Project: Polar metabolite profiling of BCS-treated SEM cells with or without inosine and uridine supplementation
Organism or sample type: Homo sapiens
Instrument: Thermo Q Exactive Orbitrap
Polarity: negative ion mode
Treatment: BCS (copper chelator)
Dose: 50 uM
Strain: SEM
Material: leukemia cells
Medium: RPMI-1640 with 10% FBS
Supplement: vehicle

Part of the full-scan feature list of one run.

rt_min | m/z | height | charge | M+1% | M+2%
10.07 | 423.060 | 6.4e5 | - | - | -
10.07 | 218.024 | 2.2e5 | - | - | -
10.07 | 533.205 | 1.5e5 | - | - | -
10.07 | 248.973 | 1.3e5 | - | - | -
10.07 | 86.025 | 1.2e5 | - | - | -
10.09 | 139.024 | 1.7e5 | - | - | -
10.09 | 527.067 | 1.4e5 | - | - | -
10.11 | 88.986 | 3.6e5 | - | - | -
10.11 | 86.001 | 2.1e5 | - | - | -
10.12 | 438.982 | 1.7e6 | - | - | -
10.12 | 647.006 | 1.5e6 | 1 | 23 | -
10.12 | 307.048 | 1.3e6 | - | - | -
10.12 | 534.969 | 1.1e6 | 1 | 20 | -
10.12 | 157.013 | 9.4e5 | - | - | -
10.12 | 135.040 | 6.8e5 | - | - | -
10.12 | 105.758 | 5.0e5 | - | - | -
10.12 | 437.006 | 3.4e5 | - | - | -
10.12 | 278.056 | 3.4e5 | - | - | -
10.12 | 311.062 | 3.2e5 | - | - | -
10.12 | 126.021 | 2.6e5 | - | - | -
10.12 | 101.005 | 2.5e5 | - | - | -
10.12 | 439.054 | 2.2e5 | - | - | -
10.12 | 74.001 | 1.3e5 | - | - | -
10.14 | 195.052 | 5.7e5 | - | - | -
10.14 | 135.048 | 5.3e5 | - | - | -
10.14 | 135.021 | 5.1e5 | - | - | -
10.14 | 207.023 | 4.9e5 | - | - | -
10.14 | 261.025 | 4.7e5 | - | - | -
10.14 | 258.985 | 3.5e5 | - | - | -
10.14 | 89.006 | 2.4e5 | - | - | -
10.14 | 713.504 | 1.9e5 | - | - | -
10.16 | 306.051 | 3.5e5 | - | - | -
10.16 | 417.041 | 2.1e5 | - | - | -
10.16 | 101.003 | 1.7e5 | - | - | -
10.18 | 422.993 | 1.5e6 | - | - | -
10.18 | 135.041 | 6.1e5 | - | - | -
10.18 | 78.959 | 4.5e5 | - | - | -
10.18 | 289.115 | 3.8e5 | - | - | -
10.18 | 423.248 | 3.1e5 | - | - | -
10.18 | 290.007 | 3.1e5 | - | - | -
10.18 | 367.988 | 2.4e5 | - | - | -
10.18 | 307.030 | 2.2e5 | - | - | -
10.18 | 263.058 | 1.6e5 | - | - | -
10.20 | 87.009 | 1.3e6 | - | - | -
10.20 | 134.990 | 1.2e6 | - | - | -
10.20 | 422.999 | 1.1e6 | - | - | -
10.20 | 175.036 | 9.3e5 | - | - | -
10.20 | 112.989 | 9.2e5 | - | - | -
10.20 | 422.794 | 3.9e5 | - | - | -
10.20 | 228.984 | 2.5e5 | - | - | -
10.20 | 206.937 | 2.4e5 | - | - | -
10.20 | 138.039 | 2.3e5 | - | - | -
10.20 | 439.984 | 2.1e5 | - | - | -
10.20 | 200.998 | 1.7e5 | - | - | -
10.20 | 205.160 | 1.6e5 | - | - | -
10.20 | 215.978 | 1.4e5 | - | - | -
10.22 | 135.074 | 1.3e6 | - | - | -
10.22 | 423.255 | 4.3e5 | - | - | -
10.22 | 587.979 | 3.0e5 | - | - | -
10.22 | 207.095 | 2.6e5 | - | - | -
10.22 | 516.974 | 1.7e5 | - | - | -
10.22 | 117.017 | 1.4e5 | - | - | -
10.24 | 264.474 | 7.5e5 | - | - | -
10.24 | 422.788 | 3.9e5 | - | - | -
10.24 | 207.028 | 2.1e5 | - | - | -
10.24 | 188.983 | 1.9e5 | - | - | -
10.24 | 425.057 | 1.2e5 | - | - | -
10.24 | 81.778 | 1.2e5 | - | - | -
10.26 | 379.067 | 8.7e5 | - | - | -
10.26 | 367.486 | 6.2e5 | - | - | -
10.26 | 402.995 | 5.6e5 | - | - | -
10.26 | 158.926 | 2.5e5 | - | - | -
10.26 | 362.052 | 2.0e5 | - | - | -
10.26 | 128.008 | 1.9e5 | - | - | -
10.26 | 389.017 | 1.8e5 | - | - | -
10.26 | 261.061 | 1.5e5 | - | - | -
10.28 | 134.049 | 5.2e5 | - | - | -
10.28 | 319.044 | 4.6e5 | - | - | -
10.28 | 229.987 | 1.6e5 | - | - | -
10.28 | 350.975 | 1.6e5 | - | - | -
10.28 | 439.022 | 1.5e5 | - | - | -
10.28 | 81.046 | 1.1e5 | - | - | -
10.30 | 267.036 | 3.5e5 | - | - | -
10.30 | 365.043 | 2.8e5 | - | - | -
10.30 | 392.903 | 2.5e5 | - | - | -
10.30 | 427.027 | 2.3e5 | - | - | -
10.30 | 757.968 | 2.0e5 | - | - | -
10.30 | 527.066 | 1.8e5 | - | - | -
10.30 | 109.042 | 1.3e5 | - | - | -
10.30 | 104.036 | 1.3e5 | - | - | -
10.32 | 207.007 | 3.7e5 | - | - | -
10.32 | 175.018 | 2.1e5 | - | - | -
10.32 | 247.046 | 1.4e5 | - | - | -
10.32 | 96.009 | 1.3e5 | - | - | -
10.32 | 417.041 | 1.0e5 | - | - | -
10.34 | 405.040 | 2.8e5 | - | - | -
10.36 | 158.011 | 5.2e5 | - | - | -
10.36 | 88.040 | 4.7e5 | - | - | -
10.36 | 704.003 | 2.5e5 | - | - | -
10.36 | 307.034 | 1.6e5 | - | - | -
